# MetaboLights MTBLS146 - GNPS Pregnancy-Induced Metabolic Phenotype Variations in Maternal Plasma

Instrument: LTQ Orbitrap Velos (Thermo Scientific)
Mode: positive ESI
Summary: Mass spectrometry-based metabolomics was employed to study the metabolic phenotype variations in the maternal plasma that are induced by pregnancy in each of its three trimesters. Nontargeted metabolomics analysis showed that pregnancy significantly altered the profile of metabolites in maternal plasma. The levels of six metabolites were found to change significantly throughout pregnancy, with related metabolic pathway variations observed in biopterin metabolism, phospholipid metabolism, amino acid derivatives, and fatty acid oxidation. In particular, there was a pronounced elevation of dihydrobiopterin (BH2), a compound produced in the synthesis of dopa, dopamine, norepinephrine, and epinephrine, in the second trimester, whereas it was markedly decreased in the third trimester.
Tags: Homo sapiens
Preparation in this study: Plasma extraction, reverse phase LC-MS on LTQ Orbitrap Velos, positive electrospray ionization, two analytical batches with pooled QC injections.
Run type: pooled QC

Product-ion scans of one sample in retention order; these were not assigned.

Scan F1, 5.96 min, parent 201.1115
<x>101.1122 111.0718 129.0697 147.1012 155.0326 183.0963</x>
<y>42 286 999 73 30 964</y>

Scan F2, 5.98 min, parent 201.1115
<x>111.0976 129.0840 147.1433 183.0794</x>
<y>284 999 67 941</y>

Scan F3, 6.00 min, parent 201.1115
<x>101.0990 111.0572 129.0318 147.0668 183.0394</x>
<y>56 303 999 62 928</y>

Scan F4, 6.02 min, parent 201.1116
<x>101.1302 111.0791 129.1037 147.0653 183.1048</x>
<y>37 281 985 71 999</y>

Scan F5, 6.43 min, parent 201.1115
<x>111.0982 129.0818 147.1155 183.1193</x>
<y>280 999 72 928</y>

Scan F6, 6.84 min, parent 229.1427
<x>83.1058 101.1151 111.0840 129.1004 141.1066 147.0602 193.1042 211.1466</x>
<y>50 31 69 399 39 433 145 999</y>

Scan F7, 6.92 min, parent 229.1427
<x>111.1138 129.1038 141.1133 147.1055 193.1372 211.1544</x>
<y>57 358 43 421 116 999</y>

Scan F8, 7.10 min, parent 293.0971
<x>132.1644 247.1461 249.1126 275.2619</x>
<y>999 620 60 33</y>

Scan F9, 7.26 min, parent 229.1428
<x>83.0880 111.0683 129.1024 141.0653 147.0576 193.1613 211.1459</x>
<y>44 54 360 40 418 122 999</y>

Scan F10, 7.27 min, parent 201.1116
<x>101.1088 111.0759 129.0466 147.0714 183.0907</x>
<y>42 298 973 67 999</y>

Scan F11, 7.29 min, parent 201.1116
<x>111.0745 129.0570 147.1017 155.1113 183.1215</x>
<y>260 999 70 32 980</y>

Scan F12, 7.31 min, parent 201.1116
<x>101.0687 111.0858 129.0446 147.0233 183.0706</x>
<y>33 299 990 77 999</y>

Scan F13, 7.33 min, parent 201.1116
<x>101.0773 111.0852 129.0640 147.0808 155.1224 183.1029</x>
<y>37 307 980 99 36 999</y>

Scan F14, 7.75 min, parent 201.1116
<x>101.0801 111.0879 129.0927 147.0487 155.0045 165.1798 169.0379 183.0787</x>
<y>45 271 957 62 33 31 37 999</y>

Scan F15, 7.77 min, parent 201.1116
<x>101.1173 111.0812 129.0832 147.0758 155.0280 169.0838 183.0908</x>
<y>37 294 975 63 48 43 999</y>

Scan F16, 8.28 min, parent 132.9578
<x>87.1214 88.0987 89.0092 90.0963 91.1283 97.1088 101.0670 105.1040 115.0852</x>
<y>229 93 999 52 46 36 545 155 62</y>

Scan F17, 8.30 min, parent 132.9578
<x>86.1014 87.0827 88.0251 88.9519 90.0164 101.0150 105.0649 115.1119</x>
<y>222 291 86 999 42 605 134 77</y>

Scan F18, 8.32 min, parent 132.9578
<x>86.1198 87.1048 88.0706 88.9908 90.1133 91.0806 97.1223 101.0385 105.1360</x>
<y>235 247 95 999 41 38 45 546 120</y>

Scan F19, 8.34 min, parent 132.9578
<x>86.0916 87.0715 88.0473 88.9436 90.1007 100.9927 105.0385 115.0250</x>
<y>266 230 89 999 61 594 147 84</y>

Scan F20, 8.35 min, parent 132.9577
<x>88.0756 88.9912 91.1170 101.0599 105.1123 115.0921</x>
<y>107 999 49 578 152 52</y>

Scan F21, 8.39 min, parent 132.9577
<x>86.0922 87.0580 88.0395 88.9619 90.0890 101.0266 105.1396 115.0669</x>
<y>201 216 95 999 74 570 150 87</y>

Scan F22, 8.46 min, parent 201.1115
<x>101.0630 111.0666 129.0662 147.0667 155.0032 157.1301 169.0073 170.9907 173.0672 183.0835</x>
<y>37 250 896 63 200 32 52 73 33 999</y>

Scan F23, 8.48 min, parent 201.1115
<x>101.0924 111.1007 129.0848 147.0874 155.0424 157.0446 169.0787 171.0033 173.1136 183.1133</x>
<y>38 269 918 64 215 36 49 86 53 999</y>

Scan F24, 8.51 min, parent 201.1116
<x>101.0731 111.1119 129.0808 147.0337 155.0664 169.0607 170.9545 173.0815 183.1067 183.7888</x>
<y>40 307 932 62 214 73 63 41 999 39</y>

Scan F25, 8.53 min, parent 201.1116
<x>111.1121 129.0653 147.0956 155.0470 169.0262 171.0097 173.1347 183.0993</x>
<y>278 926 73 208 63 64 47 999</y>

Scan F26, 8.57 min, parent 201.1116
<x>111.0771 129.0743 147.0892 155.0488 169.0330 171.0421 173.0965 183.0977</x>
<y>285 922 89 214 56 77 45 999</y>

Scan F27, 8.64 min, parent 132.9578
<x>87.1143 88.1153 88.9655 90.1182 101.0274 105.0878 115.0651</x>
<y>266 74 999 48 658 168 83</y>

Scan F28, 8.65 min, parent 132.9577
<x>87.0943 88.0509 88.9605 90.0480 101.0390 105.0800</x>
<y>262 92 999 52 659 139</y>

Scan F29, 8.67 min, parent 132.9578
<x>87.0987 88.0296 88.9881 90.0229 101.0421 115.0478</x>
<y>228 71 999 56 726 54</y>

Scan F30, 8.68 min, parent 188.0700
<x>142.3924 144.3506 146.1273 146.7528 170.0811</x>
<y>34 466 999 640 137</y>

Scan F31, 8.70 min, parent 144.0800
<x>84.0330 85.1162 100.0648 101.0552 103.1414 109.0725 111.0498 113.0292 115.1012 116.1456 117.0738 121.1461 124.9241 126.1395 127.0728 127.9782</x>
<y>929 131 172 338 60 68 191 59 185 827 849 53 38 999 867 45</y>

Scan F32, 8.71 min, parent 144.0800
<x>99.1095 99.9400 101.0989 102.1195 109.0454 111.1112 112.1482 113.1304 115.0596 116.1545 117.0208 126.1390 127.0566 129.0038 130.1315</x>
<y>241 54 140 202 56 115 728 81 100 237 479 457 999 44 49</y>

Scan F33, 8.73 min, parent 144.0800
<x>74.0483 98.1040 101.1355 112.1070 113.1479 115.0791 116.0919 117.0283 126.1381 127.0653</x>
<y>32 329 118 912 77 55 305 853 210 999</y>

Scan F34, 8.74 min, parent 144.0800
<x>72.0723 85.0443 99.0962 100.9671 111.1405 112.9631 113.9998 117.1415 122.0743 126.1182 127.1185</x>
<y>60 50 229 72 63 48 51 480 75 281 999</y>

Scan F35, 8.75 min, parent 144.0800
<x>71.0848 82.0225 84.0970 102.0842 112.1289 116.0473 117.0668 118.0442 127.0128</x>
<y>87 38 115 107 448 196 477 51 999</y>

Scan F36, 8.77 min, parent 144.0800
<x>88.1035 98.1318 99.1315 115.1493 116.0568 118.0383 126.9753 128.0701</x>
<y>70 391 173 144 217 41 999 248</y>

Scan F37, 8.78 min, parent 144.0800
<x>98.1366 99.1171 100.1328 112.1255 115.1481 116.1128 117.0999 127.0967</x>
<y>181 282 37 321 40 34 409 999</y>

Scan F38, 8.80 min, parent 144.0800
<x>79.1077 98.1237 101.0211 102.0862 112.1240 116.0880 117.0517 126.0979 127.1015</x>
<y>36 85 125 66 368 331 160 182 999</y>

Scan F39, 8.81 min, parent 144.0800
<x>100.0184 101.0927 115.0435 116.1435 127.0636</x>
<y>33 53 50 175 999</y>

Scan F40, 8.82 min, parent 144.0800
<x>84.1195 88.0891 100.1348 115.0923 117.0875 126.1438 127.0388</x>
<y>219 74 40 63 396 251 999</y>

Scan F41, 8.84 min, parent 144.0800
<x>85.0664 88.1034 97.0131 99.0830 109.0587 114.0914 127.0588</x>
<y>36 72 32 394 49 69 999</y>

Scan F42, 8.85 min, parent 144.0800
<x>72.0189 85.0008 99.1146 115.1112 117.1080 126.0542 127.0824</x>
<y>47 48 388 57 166 67 999</y>

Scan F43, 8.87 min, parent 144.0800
<x>85.0700 98.0762 101.0640 102.1036 111.1451 112.0575 116.1377 126.1450 127.0159</x>
<y>60 191 85 67 46 235 216 109 999</y>

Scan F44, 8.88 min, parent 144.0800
<x>88.1149 99.1141 101.0049 101.9979 112.1401 113.1428 116.1213 117.1421 118.0978 126.1070 127.0465</x>
<y>37 391 69 32 203 34 77 95 34 158 999</y>

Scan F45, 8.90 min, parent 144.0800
<x>85.0487 99.1099 101.0405 111.1207 112.0645 116.1197 117.1476 126.1349 127.0732</x>
<y>74 206 50 54 261 108 140 150 999</y>

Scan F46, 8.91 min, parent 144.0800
<x>98.1134 101.0742 112.0426 115.0594 126.0825 127.0191</x>
<y>282 60 350 31 112 999</y>

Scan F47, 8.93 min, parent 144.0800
<x>84.0985 85.0755 98.1267 99.0694 101.0467 102.0793 112.0695 117.1556 126.1040 127.0299</x>
<y>165 34 233 245 65 31 309 64 93 999</y>

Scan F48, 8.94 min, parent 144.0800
<x>85.0487 99.0970 101.0954 102.0286 111.0693 117.0595 126.0639 127.0683</x>
<y>70 332 77 56 48 54 141 999</y>

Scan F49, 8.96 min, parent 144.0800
<x>84.1144 98.1334 101.0387 102.1339 112.1060 115.1237 126.0984 127.0745</x>
<y>170 198 70 32 379 39 135 999</y>

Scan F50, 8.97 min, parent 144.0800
<x>84.0997 85.0979 99.0542 101.0739 112.0957 116.1196 117.0948 126.0255 127.0572</x>
<y>128 41 282 78 398 115 42 152 999</y>

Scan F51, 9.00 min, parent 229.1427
<x>111.1050 129.1011 141.0834 147.0907 156.0858 183.1055 185.1796 193.2080 197.0626 211.1651</x>
<y>59 375 32 411 75 66 35 129 66 999</y>

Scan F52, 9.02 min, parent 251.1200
<x>191.0708 204.9406 207.0695 209.0020 219.0103 223.0225 233.1486</x>
<y>52 88 49 42 239 999 156</y>

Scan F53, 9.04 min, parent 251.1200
<x>191.0782 204.9731 207.1105 209.1117 218.9849 223.0200 233.1591</x>
<y>59 120 62 39 205 999 159</y>

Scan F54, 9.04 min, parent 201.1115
<x>101.0855 111.1123 129.0337 147.0443 155.0762 157.1075 169.0717 171.0299 173.1230 183.1158 186.1533</x>
<y>31 257 819 56 61 32 69 34 34 999 33</y>

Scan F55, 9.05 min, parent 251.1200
<x>191.0062 205.0448 207.0246 209.0065 218.9738 222.9846 233.0963</x>
<y>54 107 39 34 185 999 147</y>

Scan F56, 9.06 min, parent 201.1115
<x>101.0756 111.0657 129.0627 147.0246 155.0032 157.0191 168.9812 173.1230 183.0703</x>
<y>30 255 845 61 71 31 71 41 999</y>

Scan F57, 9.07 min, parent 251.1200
<x>190.9856 204.9090 207.0210 209.1608 218.9653 222.9934 233.1038</x>
<y>70 89 43 32 212 999 148</y>

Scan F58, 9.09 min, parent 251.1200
<x>190.9819 205.0501 206.9914 209.0927 218.9914 223.0030 233.1282 237.0857</x>
<y>70 87 47 53 251 999 144 38</y>

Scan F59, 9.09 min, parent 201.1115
<x>101.0777 111.1080 129.0857 147.0791 155.0603 169.1252 171.0297 173.1160 183.0865</x>
<y>36 243 887 60 60 70 34 50 999</y>

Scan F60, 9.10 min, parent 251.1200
<x>191.0523 204.9776 207.0564 208.9898 219.0251 223.0251 233.1340</x>
<y>59 100 48 40 231 999 133</y>

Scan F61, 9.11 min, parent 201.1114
<x>111.0733 129.0551 147.0910 155.0251 157.0865 165.0991 169.1700 171.0060 173.0982 183.0774</x>
<y>280 946 72 82 34 30 75 45 46 999</y>

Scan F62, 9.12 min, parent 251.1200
<x>191.0229 205.0489 207.0199 209.0798 219.0126 220.9901 223.0243 233.1281</x>
<y>55 96 44 33 228 35 999 135</y>

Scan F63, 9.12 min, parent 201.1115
<x>101.1189 111.0964 129.0632 147.1203 155.1310 169.0454 171.0516 173.0991 183.0897</x>
<y>38 233 854 69 50 92 51 40 999</y>

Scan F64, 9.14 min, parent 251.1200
<x>191.0776 205.0650 207.0146 218.9922 222.9937 233.1136</x>
<y>50 84 36 193 999 143</y>

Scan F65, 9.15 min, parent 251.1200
<x>190.9759 205.0068 206.9895 218.9800 222.9973 233.0946</x>
<y>49 83 45 196 999 140</y>

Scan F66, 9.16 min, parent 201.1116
<x>111.0797 129.0099 147.0469 155.0203 168.9648 170.9744 173.0233 183.1194</x>
<y>225 858 59 63 73 36 45 999</y>

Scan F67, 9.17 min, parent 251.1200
<x>190.9625 204.9451 207.0340 209.0496 219.0387 222.9959 233.0847</x>
<y>48 81 65 34 202 999 114</y>

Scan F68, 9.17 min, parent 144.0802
<x>84.1104 85.0584 98.0882 99.0384 100.0719 100.9646 109.0962 111.0802 112.0427 113.1021 115.0492 116.1196 118.1264 126.0968 127.0471 128.1026</x>
<y>326 64 509 329 54 145 83 79 999 48 54 229 35 427 916 55</y>

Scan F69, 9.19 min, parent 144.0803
<x>85.0917 88.1035 98.1082 99.0510 101.0672 102.0846 109.1176 111.1181 112.0915 113.0531 115.0615 116.1182 126.0670 127.0316 128.0764</x>
<y>56 52 362 261 139 55 48 75 703 74 37 140 229 999 32</y>

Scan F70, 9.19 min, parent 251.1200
<x>190.9801 205.0056 207.0007 209.0553 218.9891 223.0179 233.1314</x>
<y>50 109 56 39 195 999 124</y>

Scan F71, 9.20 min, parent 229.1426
<x>111.0650 129.1040 141.1010 147.1160 193.1096 196.9847 201.1168 211.1374</x>
<y>69 371 51 426 105 71 41 999</y>

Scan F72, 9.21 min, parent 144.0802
<x>84.0649 85.0324 98.0978 99.0853 101.0395 102.0870 109.1026 111.0803 112.0901 113.0976 115.0721 116.0731 117.1197 127.0593</x>
<y>184 63 282 316 121 67 44 69 665 56 66 116 79 999</y>

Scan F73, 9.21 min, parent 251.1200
<x>147.1174 190.9736 204.9903 207.0476 209.0491 218.9832 222.9933 233.1984 236.9577</x>
<y>48 39 146 51 35 185 999 134 34</y>

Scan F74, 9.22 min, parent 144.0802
<x>84.0873 85.0842 86.1212 98.1090 99.0451 100.1107 101.0253 102.0730 103.0362 111.0849 112.0959 113.0000 115.0103 116.1289 117.1031 126.0674 127.0445 128.0427</x>
<y>364 76 34 434 309 51 152 66 35 136 808 31 58 105 47 248 999 71</y>
